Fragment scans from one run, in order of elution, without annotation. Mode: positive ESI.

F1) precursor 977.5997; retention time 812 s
mass:489.322 | intensity:999
mass:488.373 | intensity:738
mass:490.280 | intensity:597
mass:433.345 | intensity:473
mass:376.219 | intensity:440
mass:377.214 | intensity:362
mass:378.239 | intensity:306
mass:432.269 | intensity:299
mass:487.366 | intensity:277
mass:921.353 | intensity:218

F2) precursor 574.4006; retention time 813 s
mass:487.352 | intensity:999
mass:547.244 | intensity:223
mass:389.416 | intensity:125
mass:431.356 | intensity:123
mass:486.454 | intensity:113
mass:557.131 | intensity:91
mass:556.445 | intensity:88
mass:444.368 | intensity:66
mass:488.375 | intensity:61
mass:519.203 | intensity:59

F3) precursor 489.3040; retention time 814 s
mass:377.177 | intensity:999
mass:376.175 | intensity:604
mass:433.239 | intensity:188
mass:321.115 | intensity:122
mass:320.114 | intensity:103
mass:375.179 | intensity:62
mass:375.144 | intensity:54
mass:432.235 | intensity:47

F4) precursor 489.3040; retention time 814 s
mass:433.266 | intensity:999
mass:432.321 | intensity:325
mass:377.159 | intensity:107
mass:376.163 | intensity:65

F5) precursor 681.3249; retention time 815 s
mass:195.089 | intensity:999
mass:663.183 | intensity:400
mass:664.651 | intensity:386
mass:458.229 | intensity:231
mass:649.382 | intensity:231
mass:663.930 | intensity:225
mass:607.366 | intensity:156
mass:327.079 | intensity:155
mass:472.873 | intensity:153
mass:475.477 | intensity:147

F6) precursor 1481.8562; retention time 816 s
mass:995.599 | intensity:999
mass:1425.938 | intensity:314
mass:1421.802 | intensity:167
mass:939.572 | intensity:155
mass:996.587 | intensity:149
mass:1248.424 | intensity:121
mass:1465.206 | intensity:113
mass:1464.128 | intensity:107
mass:1407.195 | intensity:95
mass:908.547 | intensity:83

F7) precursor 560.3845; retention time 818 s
mass:543.317 | intensity:999
mass:544.254 | intensity:414
mass:505.197 | intensity:398
mass:487.500 | intensity:341
mass:533.087 | intensity:227
mass:431.304 | intensity:182
mass:393.077 | intensity:148
mass:542.341 | intensity:142
mass:448.128 | intensity:127
mass:458.248 | intensity:126

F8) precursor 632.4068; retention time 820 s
mass:614.335 | intensity:999
mass:572.263 | intensity:661
mass:570.237 | intensity:227
mass:293.306 | intensity:214
mass:617.233 | intensity:191
mass:265.185 | intensity:174
mass:426.175 | intensity:163
mass:574.008 | intensity:146
mass:615.366 | intensity:138
mass:576.211 | intensity:120

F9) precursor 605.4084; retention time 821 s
mass:265.292 | intensity:999
mass:545.227 | intensity:888
mass:549.312 | intensity:791
mass:267.240 | intensity:479
mass:546.277 | intensity:477
mass:587.368 | intensity:469
mass:562.421 | intensity:468
mass:247.212 | intensity:346
mass:570.372 | intensity:330
mass:548.253 | intensity:325

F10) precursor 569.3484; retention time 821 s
mass:511.285 | intensity:999
mass:184.073 | intensity:449
mass:511.108 | intensity:279
mass:475.172 | intensity:233
mass:510.282 | intensity:180
mass:554.190 | intensity:158
mass:551.198 | intensity:147
mass:531.233 | intensity:142
mass:513.227 | intensity:102
mass:513.151 | intensity:98

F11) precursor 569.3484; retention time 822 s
mass:511.283 | intensity:999
mass:551.174 | intensity:740
mass:513.226 | intensity:676
mass:493.140 | intensity:345
mass:509.068 | intensity:225
mass:514.344 | intensity:215
mass:554.390 | intensity:195
mass:510.559 | intensity:179
mass:184.103 | intensity:133
mass:538.820 | intensity:124

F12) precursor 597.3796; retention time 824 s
mass:227.256 | intensity:999
mass:505.367 | intensity:562
mass:540.827 | intensity:497
mass:579.258 | intensity:437
mass:553.327 | intensity:426
mass:541.459 | intensity:420
mass:537.216 | intensity:358
mass:409.198 | intensity:320
mass:568.046 | intensity:313
mass:581.556 | intensity:249

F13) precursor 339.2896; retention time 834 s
mass:265.222 | intensity:999
mass:247.244 | intensity:516
mass:321.209 | intensity:440
mass:149.096 | intensity:186
mass:135.017 | intensity:154
mass:95.110 | intensity:135
mass:109.107 | intensity:123
mass:121.060 | intensity:117
mass:151.104 | intensity:97
mass:163.145 | intensity:89

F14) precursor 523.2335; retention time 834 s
mass:184.073 | intensity:999
mass:185.077 | intensity:226
mass:108.044 | intensity:185

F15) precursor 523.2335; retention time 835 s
mass:505.165 | intensity:999
mass:183.974 | intensity:736
mass:465.168 | intensity:360
mass:184.978 | intensity:193
mass:506.425 | intensity:144
mass:467.238 | intensity:126
mass:317.014 | intensity:67
mass:481.146 | intensity:63
mass:340.292 | intensity:47
mass:487.090 | intensity:46

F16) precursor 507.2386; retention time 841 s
mass:490.256 | intensity:999
mass:489.096 | intensity:428
mass:498.853 | intensity:368
mass:414.741 | intensity:201
mass:465.080 | intensity:107
mass:451.303 | intensity:84
mass:449.054 | intensity:61
mass:430.906 | intensity:56
mass:406.306 | intensity:51

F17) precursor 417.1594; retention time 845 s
mass:399.303 | intensity:999
mass:361.062 | intensity:897
mass:417.163 | intensity:735
mass:279.085 | intensity:311
mass:381.254 | intensity:242
mass:304.984 | intensity:184
mass:215.117 | intensity:118
mass:223.012 | intensity:113
mass:228.930 | intensity:101
mass:297.207 | intensity:60

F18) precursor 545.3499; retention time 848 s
mass:184.032 | intensity:999
mass:527.347 | intensity:954
mass:485.207 | intensity:256
mass:185.084 | intensity:136
mass:526.488 | intensity:125
mass:528.467 | intensity:113
mass:502.354 | intensity:99
mass:381.295 | intensity:88
mass:501.146 | intensity:86
mass:536.791 | intensity:84

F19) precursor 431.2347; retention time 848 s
mass:98.984 | intensity:999
mass:208.953 | intensity:334
mass:375.171 | intensity:221
mass:210.950 | intensity:143
mass:319.109 | intensity:91
mass:320.919 | intensity:53

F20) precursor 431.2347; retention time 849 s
mass:375.154 | intensity:999
mass:320.881 | intensity:784
mass:318.906 | intensity:426
mass:208.901 | intensity:69
mass:321.902 | intensity:49
mass:413.194 | intensity:41

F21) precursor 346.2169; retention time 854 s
mass:207.199 | intensity:999
mass:311.294 | intensity:473
mass:328.256 | intensity:435
mass:278.237 | intensity:167
mass:337.190 | intensity:165
mass:268.279 | intensity:123
mass:239.192 | intensity:104
mass:193.111 | intensity:102
mass:257.160 | intensity:100
mass:242.155 | intensity:89

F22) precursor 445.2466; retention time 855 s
mass:427.295 | intensity:999
mass:429.195 | intensity:472
mass:428.323 | intensity:337
mass:404.439 | intensity:215
mass:389.162 | intensity:199
mass:436.683 | intensity:185
mass:385.251 | intensity:185
mass:309.242 | intensity:128
mass:313.226 | intensity:107
mass:387.345 | intensity:106

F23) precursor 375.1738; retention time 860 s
mass:319.109 | intensity:999
mass:375.172 | intensity:941
mass:263.047 | intensity:289

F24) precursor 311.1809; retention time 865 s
mass:207.150 | intensity:999
mass:233.098 | intensity:600
mass:181.084 | intensity:354
mass:293.132 | intensity:217
mass:205.096 | intensity:138
mass:167.032 | intensity:70
mass:105.125 | intensity:62
mass:195.151 | intensity:57
mass:219.130 | intensity:55
mass:129.015 | intensity:55

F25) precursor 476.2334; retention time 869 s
mass:431.174 | intensity:999
mass:375.112 | intensity:87
mass:417.237 | intensity:81
mass:133.086 | intensity:74
mass:155.010 | intensity:73
mass:301.909 | intensity:57
mass:288.910 | intensity:51

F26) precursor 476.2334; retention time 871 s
mass:431.144 | intensity:999
mass:459.228 | intensity:147
mass:420.305 | intensity:61
mass:458.340 | intensity:42

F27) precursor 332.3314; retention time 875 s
mass:332.335 | intensity:999
mass:212.224 | intensity:376
mass:119.039 | intensity:153
mass:290.252 | intensity:27
mass:214.266 | intensity:24

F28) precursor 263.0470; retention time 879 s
mass:245.188 | intensity:999
mass:163.211 | intensity:112
mass:151.137 | intensity:49
mass:165.163 | intensity:46
mass:177.207 | intensity:42
mass:161.208 | intensity:42
mass:149.169 | intensity:42

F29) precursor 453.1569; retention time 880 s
mass:104.107 | intensity:999
mass:184.073 | intensity:221
mass:453.150 | intensity:86
mass:240.098 | intensity:47
mass:105.110 | intensity:44
mass:181.026 | intensity:43
mass:125.000 | intensity:40

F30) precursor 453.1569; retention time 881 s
mass:104.062 | intensity:999
mass:437.340 | intensity:812
mass:436.341 | intensity:642
mass:411.345 | intensity:124
mass:435.431 | intensity:103
mass:393.967 | intensity:72
mass:395.259 | intensity:69
mass:410.505 | intensity:65
mass:418.742 | intensity:65
mass:393.204 | intensity:62

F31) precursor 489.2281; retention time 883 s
mass:433.215 | intensity:999
mass:432.277 | intensity:224
mass:471.118 | intensity:182
mass:443.146 | intensity:168
mass:377.088 | intensity:93
mass:429.114 | intensity:79
mass:480.831 | intensity:68
mass:472.189 | intensity:68
mass:401.110 | intensity:63
mass:431.413 | intensity:48

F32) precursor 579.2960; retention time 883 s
mass:433.153 | intensity:999
mass:465.180 | intensity:944
mass:387.193 | intensity:740
mass:117.010 | intensity:651
mass:331.130 | intensity:327
mass:377.091 | intensity:193
mass:409.116 | intensity:189
mass:523.152 | intensity:162
mass:359.080 | intensity:114
mass:122.071 | intensity:90

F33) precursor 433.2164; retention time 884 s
mass:98.984 | intensity:999
mass:377.090 | intensity:388
mass:117.010 | intensity:186
mass:193.101 | intensity:179
mass:210.950 | intensity:175
mass:321.028 | intensity:154
mass:208.953 | intensity:120
mass:147.020 | intensity:99
mass:244.997 | intensity:61
mass:105.034 | intensity:46

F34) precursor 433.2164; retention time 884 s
mass:320.919 | intensity:999
mass:415.199 | intensity:818
mass:322.923 | intensity:633
mass:377.121 | intensity:321
mass:309.165 | intensity:275
mass:105.021 | intensity:253
mass:337.171 | intensity:160
mass:318.927 | intensity:118
mass:210.886 | intensity:71
mass:208.929 | intensity:68

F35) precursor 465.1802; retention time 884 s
mass:434.157 | intensity:999
mass:332.133 | intensity:863
mass:388.196 | intensity:623
mass:378.094 | intensity:340
mass:331.130 | intensity:303
mass:370.186 | intensity:153
mass:377.091 | intensity:108
mass:410.120 | intensity:103
mass:433.153 | intensity:55
mass:448.172 | intensity:54

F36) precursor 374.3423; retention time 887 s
mass:374.342 | intensity:999
mass:255.232 | intensity:122
mass:240.268 | intensity:36
mass:223.052 | intensity:26
mass:133.065 | intensity:17
mass:319.050 | intensity:16
mass:279.115 | intensity:9
mass:119.085 | intensity:7
mass:210.184 | intensity:7
mass:239.236 | intensity:6

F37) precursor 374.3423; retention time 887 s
mass:319.055 | intensity:999
mass:255.193 | intensity:326
mass:319.665 | intensity:52
mass:240.259 | intensity:51
mass:263.130 | intensity:46

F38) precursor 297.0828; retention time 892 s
mass:279.187 | intensity:999
mass:281.028 | intensity:650
mass:219.064 | intensity:326
mass:261.245 | intensity:59
mass:181.167 | intensity:54

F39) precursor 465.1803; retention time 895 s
mass:433.147 | intensity:999
mass:387.178 | intensity:712
mass:409.102 | intensity:227

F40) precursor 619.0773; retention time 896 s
mass:601.028 | intensity:999
mass:573.496 | intensity:228
mass:154.979 | intensity:75
mass:601.750 | intensity:74
mass:558.698 | intensity:63
mass:279.228 | intensity:61
mass:574.519 | intensity:59
mass:565.389 | intensity:46

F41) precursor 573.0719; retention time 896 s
mass:184.073 | intensity:999
mass:573.071 | intensity:188
mass:109.065 | intensity:172
mass:185.077 | intensity:61
mass:517.044 | intensity:56
mass:127.075 | intensity:44

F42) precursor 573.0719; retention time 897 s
mass:183.986 | intensity:999
mass:555.339 | intensity:219
mass:447.257 | intensity:122
mass:291.165 | intensity:107
mass:185.000 | intensity:91
mass:517.097 | intensity:72
mass:554.511 | intensity:65
mass:335.281 | intensity:51
mass:485.317 | intensity:49
mass:529.228 | intensity:44

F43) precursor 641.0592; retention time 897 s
mass:641.058 | intensity:999
mass:527.099 | intensity:139
mass:135.081 | intensity:69
mass:240.151 | intensity:35
mass:298.928 | intensity:35
mass:521.414 | intensity:33
mass:188.011 | intensity:33
mass:143.155 | intensity:30

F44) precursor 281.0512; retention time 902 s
mass:281.051 | intensity:999
mass:95.086 | intensity:20
mass:109.101 | intensity:16
mass:155.143 | intensity:14
mass:263.236 | intensity:14
mass:265.019 | intensity:13
mass:104.992 | intensity:12
mass:245.226 | intensity:11
mass:235.242 | intensity:10
mass:123.117 | intensity:7

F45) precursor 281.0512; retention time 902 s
mass:263.169 | intensity:999
mass:245.152 | intensity:212
mass:235.290 | intensity:157
mass:155.046 | intensity:135
mass:262.151 | intensity:64
mass:225.078 | intensity:63
mass:165.101 | intensity:55
mass:151.074 | intensity:44
mass:250.297 | intensity:40

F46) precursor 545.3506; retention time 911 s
mass:527.317 | intensity:999
mass:500.153 | intensity:991
mass:485.089 | intensity:607
mass:489.099 | intensity:423
mass:528.236 | intensity:402
mass:405.372 | intensity:288
mass:184.081 | intensity:211
mass:501.864 | intensity:196
mass:407.400 | intensity:191
mass:509.294 | intensity:183

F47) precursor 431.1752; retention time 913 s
mass:98.984 | intensity:999
mass:431.174 | intensity:974
mass:208.953 | intensity:148
mass:243.018 | intensity:72
mass:210.950 | intensity:72
mass:117.070 | intensity:63
mass:165.091 | intensity:42

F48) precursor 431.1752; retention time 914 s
mass:320.871 | intensity:999
mass:318.868 | intensity:510
mass:375.064 | intensity:473
mass:335.114 | intensity:110
mass:208.872 | intensity:79
mass:413.116 | intensity:61
mass:210.902 | intensity:47
mass:164.989 | intensity:43
mass:237.114 | intensity:43

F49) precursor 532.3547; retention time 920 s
mass:487.263 | intensity:999
mass:431.198 | intensity:205
mass:391.247 | intensity:172
mass:515.334 | intensity:79
mass:514.389 | intensity:57

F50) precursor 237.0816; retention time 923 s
mass:237.080 | intensity:999
mass:195.036 | intensity:490
mass:116.968 | intensity:394
mass:134.979 | intensity:49
mass:223.064 | intensity:34
mass:117.070 | intensity:30
mass:105.034 | intensity:27

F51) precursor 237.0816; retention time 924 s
mass:195.063 | intensity:999
mass:219.271 | intensity:695
mass:196.998 | intensity:189
mass:133.032 | intensity:157
mass:177.190 | intensity:81

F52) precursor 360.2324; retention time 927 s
mass:342.087 | intensity:999
mass:315.072 | intensity:915
mass:343.157 | intensity:764
mass:325.234 | intensity:307
mass:307.216 | intensity:213
mass:304.145 | intensity:209
mass:344.189 | intensity:201
mass:317.350 | intensity:193
mass:267.206 | intensity:168
mass:331.725 | intensity:146

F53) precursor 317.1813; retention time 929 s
mass:118.030 | intensity:999
mass:117.036 | intensity:859
mass:299.097 | intensity:311
mass:119.060 | intensity:263
mass:194.072 | intensity:173
mass:195.066 | intensity:161
mass:197.148 | intensity:73
mass:196.085 | intensity:58
mass:193.116 | intensity:55
mass:106.017 | intensity:41

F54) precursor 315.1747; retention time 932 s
mass:117.049 | intensity:999
mass:193.039 | intensity:160
mass:297.111 | intensity:114
mass:195.153 | intensity:68

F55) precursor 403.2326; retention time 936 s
mass:329.150 | intensity:999
mass:385.157 | intensity:370
mass:343.063 | intensity:135
mass:283.214 | intensity:134
mass:386.211 | intensity:101
mass:371.187 | intensity:95
mass:361.259 | intensity:84
mass:360.241 | intensity:72
mass:357.116 | intensity:70
mass:273.150 | intensity:57

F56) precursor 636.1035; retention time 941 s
mass:576.146 | intensity:999
mass:618.236 | intensity:815
mass:172.184 | intensity:283
mass:619.121 | intensity:249
mass:580.241 | intensity:91
mass:575.285 | intensity:84
mass:601.091 | intensity:74
mass:593.891 | intensity:45

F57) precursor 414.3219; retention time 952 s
mass:397.262 | intensity:999
mass:396.253 | intensity:155

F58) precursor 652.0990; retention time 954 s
mass:634.996 | intensity:999
mass:633.646 | intensity:88
mass:171.042 | intensity:88
mass:494.070 | intensity:45
mass:567.431 | intensity:40

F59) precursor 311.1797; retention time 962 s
mass:233.092 | intensity:999
mass:205.092 | intensity:178
mass:207.158 | intensity:158
mass:181.096 | intensity:131
mass:167.048 | intensity:111
mass:219.090 | intensity:102
mass:105.081 | intensity:100
mass:193.096 | intensity:71
mass:293.329 | intensity:53

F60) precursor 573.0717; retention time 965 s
mass:555.426 | intensity:999
mass:517.196 | intensity:411
mass:554.404 | intensity:399
mass:183.986 | intensity:342
mass:556.480 | intensity:255
mass:513.117 | intensity:251
mass:563.975 | intensity:223
mass:545.011 | intensity:208
mass:514.044 | intensity:148
mass:536.862 | intensity:131

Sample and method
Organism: Homo sapiens
MS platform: LTQ Orbitrap Velos
Study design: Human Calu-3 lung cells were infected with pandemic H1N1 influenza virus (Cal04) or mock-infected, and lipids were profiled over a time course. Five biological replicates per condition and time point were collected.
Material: cultured lung cells, lipid extract
Extract: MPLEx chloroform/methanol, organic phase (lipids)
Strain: Calu-3
Time: 48 h
Treatment: mock infection
Method: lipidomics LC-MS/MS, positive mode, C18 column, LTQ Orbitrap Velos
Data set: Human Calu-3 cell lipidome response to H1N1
